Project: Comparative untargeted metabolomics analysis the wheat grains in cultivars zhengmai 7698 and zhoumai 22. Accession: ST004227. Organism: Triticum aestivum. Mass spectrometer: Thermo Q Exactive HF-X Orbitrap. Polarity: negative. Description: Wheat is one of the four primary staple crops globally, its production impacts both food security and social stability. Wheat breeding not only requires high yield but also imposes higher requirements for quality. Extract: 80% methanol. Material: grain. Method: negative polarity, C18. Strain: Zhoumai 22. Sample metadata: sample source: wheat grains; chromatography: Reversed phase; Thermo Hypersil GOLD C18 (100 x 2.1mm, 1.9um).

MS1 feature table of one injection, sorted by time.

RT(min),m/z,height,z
1.35,749.212,2.5e6,-
1.35,378.953,1.5e6,-
1.36,635.216,7.4e6,-
1.36,341.133,5.8e6,-
1.36,661.206,4.9e6,-
1.36,379.054,3.8e6,-
1.36,579.178,3.3e6,-
1.36,119.034,3.1e6,-
1.36,379.218,3.0e6,-
1.36,163.024,2.1e6,-
1.36,1322.437,2.1e6,-
1.37,327.093,7.9e6,1
1.37,539.367,5.7e6,-
1.37,133.004,3.6e6,-
1.37,218.066,2.4e6,-
1.37,1188.350,2.2e6,1
1.37,541.367,2.0e6,-
1.37,279.039,1.9e6,-
1.37,695.222,1.8e6,-
1.37,225.050,1.6e6,-
1.38,297.082,9.9e6,-
1.38,377.122,6.2e6,-
1.38,1160.385,6.0e6,1
1.38,203.019,5.0e6,-
1.38,578.194,4.2e6,-
1.38,699.220,4.2e6,-
1.38,377.041,3.8e6,-
1.38,728.210,3.0e6,-
1.38,134.784,2.4e6,-
1.38,727.215,1.9e6,-
1.38,134.787,1.8e6,-
1.38,743.246,1.6e6,-
1.38,631.167,1.4e6,-
1.39,188.056,5.4e6,-
1.39,193.071,4.9e6,-
1.39,221.030,4.7e6,-
1.39,204.087,4.4e6,-
1.39,387.144,3.6e6,-
1.39,285.065,3.5e6,-
1.39,372.094,3.3e6,-
1.39,539.215,3.0e6,-
1.39,144.029,2.9e6,-
1.39,644.217,2.6e6,-
1.39,116.034,2.6e6,-
1.39,195.033,2.3e6,-
1.39,565.162,2.3e6,-
1.39,154.998,2.2e6,-
1.39,340.780,2.2e6,-
1.39,530.173,2.1e6,-
1.39,967.317,1.9e6,1
1.39,519.156,1.8e6,-
1.39,112.040,1.7e6,-
1.40,810.246,6.4e6,-
1.40,561.167,5.7e6,-
1.40,119.033,5.6e6,-
1.40,1207.360,5.2e6,1
1.40,648.199,5.0e6,-
1.40,933.294,4.9e6,1
1.40,623.204,4.5e6,-
1.40,806.270,4.3e6,-
1.40,477.147,4.3e6,-
1.40,605.158,3.1e6,-
1.40,411.060,2.9e6,-
1.40,648.247,2.2e6,-
1.40,1476.481,2.0e6,-
1.40,151.006,1.7e6,-
1.40,540.897,1.6e6,-
1.40,666.249,1.6e6,-
1.41,323.028,7.4e6,-
1.41,281.088,7.3e6,-
1.41,521.172,7.0e6,1
1.41,740.248,6.4e6,-
1.41,491.161,6.2e6,-
1.41,639.191,6.2e6,-
1.41,610.192,6.1e6,1
1.41,1331.434,5.7e6,1
1.41,337.078,5.5e6,-
1.41,653.215,5.3e6,1
1.41,485.151,5.1e6,-
1.41,203.103,4.8e6,-
1.41,538.898,3.8e6,-
1.41,502.946,3.5e6,-
1.41,647.203,2.7e6,-
1.41,801.248,2.6e6,-
1.41,357.086,2.6e6,-
1.41,1215.387,2.1e6,-
1.41,166.017,2.0e6,-
1.41,158.045,1.9e6,-
1.41,115.924,1.8e6,-
1.41,341.436,1.8e6,-
1.41,637.152,1.8e6,-
1.41,152.985,1.7e6,-
1.41,1197.377,1.6e6,-
1.41,144.065,1.5e6,-
1.41,289.068,1.4e6,-
1.41,137.292,1.4e6,-
1.42,1205.358,8.6e6,-
1.42,307.080,7.8e6,1
1.42,445.119,7.5e6,-
1.42,111.926,7.3e6,-
